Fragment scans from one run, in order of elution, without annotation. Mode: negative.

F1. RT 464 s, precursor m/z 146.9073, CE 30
mass_to_charge: [57.9745, 61.9557, 61.9873, 135.0153, 146.9075]
intensity: [11, 1, 100, 1, 22]

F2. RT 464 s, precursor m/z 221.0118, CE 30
mass_to_charge: [59.0127, 123.9010, 148.9902, 221.0118]
intensity: [1, 1, 23, 100]

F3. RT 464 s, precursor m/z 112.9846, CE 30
mass_to_charge: [68.9573, 68.9946, 69.0310, 112.9846]
intensity: [1, 100, 1, 7]

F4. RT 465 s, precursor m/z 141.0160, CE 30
mass_to_charge: [53.0391, 55.9837, 59.0127, 59.0413, 66.9016, 112.9869, 141.0197]
intensity: [3, 3, 100, 2, 2, 4, 29]

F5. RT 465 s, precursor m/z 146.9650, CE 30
mass_to_charge: [57.9745, 61.9872, 62.8943, 63.9722, 112.0068, 121.1102, 146.9649]
intensity: [13, 100, 1, 1, 1, 1, 3]

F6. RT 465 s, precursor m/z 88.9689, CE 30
mass_to_charge: [125.2461, 178.1884, 180.7089, 199.1081, 223.1614, 223.6696, 227.2301, 227.7003, 230.5377, 295.4792, 377.0467, 447.8287, 475.4295, 940.2910, 1053.1102, 1157.1122, 1737.3931]
intensity: [83, 65, 71, 73, 68, 72, 67, 69, 73, 72, 80, 86, 85, 94, 100, 91, 97]

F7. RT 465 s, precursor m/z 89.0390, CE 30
mass_to_charge: [71.0128, 87.0077]
intensity: [100, 81]

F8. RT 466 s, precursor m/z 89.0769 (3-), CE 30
mass_to_charge: [71.0127, 87.0076]
intensity: [100, 78]

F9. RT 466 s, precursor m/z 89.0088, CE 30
mass_to_charge: [71.0128, 87.0078]
intensity: [100, 84]

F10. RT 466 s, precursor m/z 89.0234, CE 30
mass_to_charge: [58.8877, 71.0128, 87.0077, 89.0233]
intensity: [1, 1, 2, 100]

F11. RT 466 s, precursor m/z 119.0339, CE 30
mass_to_charge: [59.0127, 61.9873, 72.9920, 75.0077, 87.1093, 119.0339]
intensity: [46, 29, 49, 35, 24, 100]

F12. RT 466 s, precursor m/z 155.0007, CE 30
mass_to_charge: [57.9746, 59.0127, 66.0087, 99.9247, 111.0189]
intensity: [3, 100, 2, 1, 2]

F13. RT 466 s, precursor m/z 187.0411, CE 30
mass_to_charge: [71.0127, 89.0233, 115.0197, 142.9322, 187.0412]
intensity: [1, 11, 11, 1, 100]

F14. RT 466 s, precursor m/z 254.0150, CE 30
mass_to_charge: [61.9557, 61.9872]
intensity: [2, 100]

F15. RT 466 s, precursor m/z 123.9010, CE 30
mass_to_charge: [123.9011]
intensity: [100]

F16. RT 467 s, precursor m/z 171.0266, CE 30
mass_to_charge: [88.9683, 89.0234, 129.0034]
intensity: [1, 100, 1]

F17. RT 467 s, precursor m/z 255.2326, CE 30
mass_to_charge: [61.9872, 255.2327]
intensity: [8, 100]

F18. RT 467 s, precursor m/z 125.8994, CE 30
mass_to_charge: [125.8075, 125.8989, 125.9929]
intensity: [1, 100, 1]

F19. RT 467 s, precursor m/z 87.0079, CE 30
mass_to_charge: [59.0127, 59.9842, 87.0077]
intensity: [5, 1, 100]

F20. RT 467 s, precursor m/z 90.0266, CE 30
mass_to_charge: [66.9076, 72.0161, 80.8707, 88.0111, 90.0267]
intensity: [1, 3, 1, 2, 100]

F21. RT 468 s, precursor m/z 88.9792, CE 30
mass_to_charge: [71.0128, 87.0076]
intensity: [100, 68]

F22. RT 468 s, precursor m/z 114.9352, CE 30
mass_to_charge: [114.8544, 114.9352, 115.0135, 115.0197, 115.0291]
intensity: [1, 100, 1, 1, 1]

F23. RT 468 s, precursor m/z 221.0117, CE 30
mass_to_charge: [148.9903, 221.0119]
intensity: [23, 100]

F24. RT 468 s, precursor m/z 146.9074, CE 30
mass_to_charge: [57.9746, 61.9558, 61.9872, 62.0196, 146.9074]
intensity: [11, 2, 100, 2, 19]

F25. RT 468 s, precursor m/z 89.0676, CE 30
mass_to_charge: [71.0127, 87.0077]
intensity: [100, 75]

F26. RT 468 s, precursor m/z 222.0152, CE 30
mass_to_charge: [123.9011, 148.9902, 149.9899, 149.9944, 150.9868, 222.0138]
intensity: [7, 8, 8, 3, 1, 100]

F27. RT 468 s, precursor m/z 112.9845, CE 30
mass_to_charge: [68.9946, 72.9920, 112.9839]
intensity: [100, 1, 6]

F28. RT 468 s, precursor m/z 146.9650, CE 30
mass_to_charge: [57.9745, 59.0033, 61.9554, 61.9872, 62.0182, 131.0041, 146.9646]
intensity: [14, 1, 2, 100, 1, 1, 3]

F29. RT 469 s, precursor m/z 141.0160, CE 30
mass_to_charge: [58.9834, 59.0128, 85.8892, 89.0401, 141.0197]
intensity: [3, 100, 2, 2, 41]

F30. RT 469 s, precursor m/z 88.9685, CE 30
mass_to_charge: [71.0127, 85.8885, 87.0076, 88.9693]
intensity: [100, 22, 71, 67]

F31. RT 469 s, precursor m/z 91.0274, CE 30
mass_to_charge: [50.0024, 73.0168, 89.0117, 91.0274]
intensity: [2, 2, 3, 100]

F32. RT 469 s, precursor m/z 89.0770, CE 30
mass_to_charge: [71.0127, 87.0077, 89.0765, 89.0792]
intensity: [100, 56, 38, 20]

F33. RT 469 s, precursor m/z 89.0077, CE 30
mass_to_charge: [71.0127, 87.0077]
intensity: [100, 74]

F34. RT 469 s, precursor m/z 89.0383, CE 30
mass_to_charge: [71.0127, 87.0077]
intensity: [100, 81]

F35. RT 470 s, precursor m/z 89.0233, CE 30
mass_to_charge: [54.9420, 71.0127, 74.0248, 87.0076, 89.0233]
intensity: [1, 3, 1, 3, 100]

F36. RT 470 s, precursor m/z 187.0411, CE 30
mass_to_charge: [71.0127, 89.0234, 115.0198, 187.0412]
intensity: [1, 10, 11, 100]

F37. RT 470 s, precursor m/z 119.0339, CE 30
mass_to_charge: [59.0127, 60.9736, 61.9872, 72.9921, 87.0678]
intensity: [100, 31, 49, 50, 34]

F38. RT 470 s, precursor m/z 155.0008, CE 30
mass_to_charge: [57.9746, 58.9834, 59.0128, 66.0087, 99.9248, 111.0190]
intensity: [2, 1, 100, 2, 1, 1]

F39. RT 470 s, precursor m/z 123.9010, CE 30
mass_to_charge: [123.8119, 123.9010, 123.9875, 123.9933]
intensity: [2, 100, 1, 1]

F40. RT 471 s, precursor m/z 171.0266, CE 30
mass_to_charge: [88.9691, 89.0234, 129.0035]
intensity: [1, 100, 2]

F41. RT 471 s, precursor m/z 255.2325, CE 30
mass_to_charge: [61.9873, 255.2328]
intensity: [9, 100]

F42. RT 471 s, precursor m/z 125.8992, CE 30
mass_to_charge: [125.8726, 125.8990]
intensity: [1, 100]

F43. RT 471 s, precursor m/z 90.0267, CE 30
mass_to_charge: [72.0162, 81.1154, 88.0112, 90.0268]
intensity: [2, 1, 2, 100]

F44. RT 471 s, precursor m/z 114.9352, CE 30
mass_to_charge: [114.8556, 114.9353, 115.0127, 115.0291]
intensity: [1, 100, 1, 1]

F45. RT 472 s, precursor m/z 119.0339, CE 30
mass_to_charge: [61.9872, 79.9564, 94.0288, 100.0998]
intensity: [100, 53, 66, 35]

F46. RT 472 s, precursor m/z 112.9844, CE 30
mass_to_charge: [68.9946, 112.9846, 112.9879]
intensity: [100, 6, 1]

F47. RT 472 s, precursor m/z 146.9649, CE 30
mass_to_charge: [57.9745, 61.9555, 61.9872, 62.0182, 92.9209, 146.9649]
intensity: [8, 3, 100, 2, 1, 3]

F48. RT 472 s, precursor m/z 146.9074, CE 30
mass_to_charge: [57.9745, 61.9557, 61.9872, 146.9074]
intensity: [12, 2, 100, 23]

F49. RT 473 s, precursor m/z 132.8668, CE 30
mass_to_charge: [132.8668, 132.9283]
intensity: [100, 1]

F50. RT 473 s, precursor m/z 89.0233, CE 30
mass_to_charge: [56.0658, 64.0620, 71.0127, 72.0341, 73.8816, 74.1015, 87.0077, 89.0233]
intensity: [1, 1, 2, 1, 1, 1, 1, 100]

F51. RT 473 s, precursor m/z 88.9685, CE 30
mass_to_charge: [71.0128, 87.0078]
intensity: [100, 76]

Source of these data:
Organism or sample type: Mus musculus
Acquired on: Thermo Q Exactive HF-X Orbitrap
Treatment: fed (control)
Genotype: wild type
Extract: acetonitrile/methanol/water 4/4/2
Method: HILIC negative mode
Material: Liver
Sample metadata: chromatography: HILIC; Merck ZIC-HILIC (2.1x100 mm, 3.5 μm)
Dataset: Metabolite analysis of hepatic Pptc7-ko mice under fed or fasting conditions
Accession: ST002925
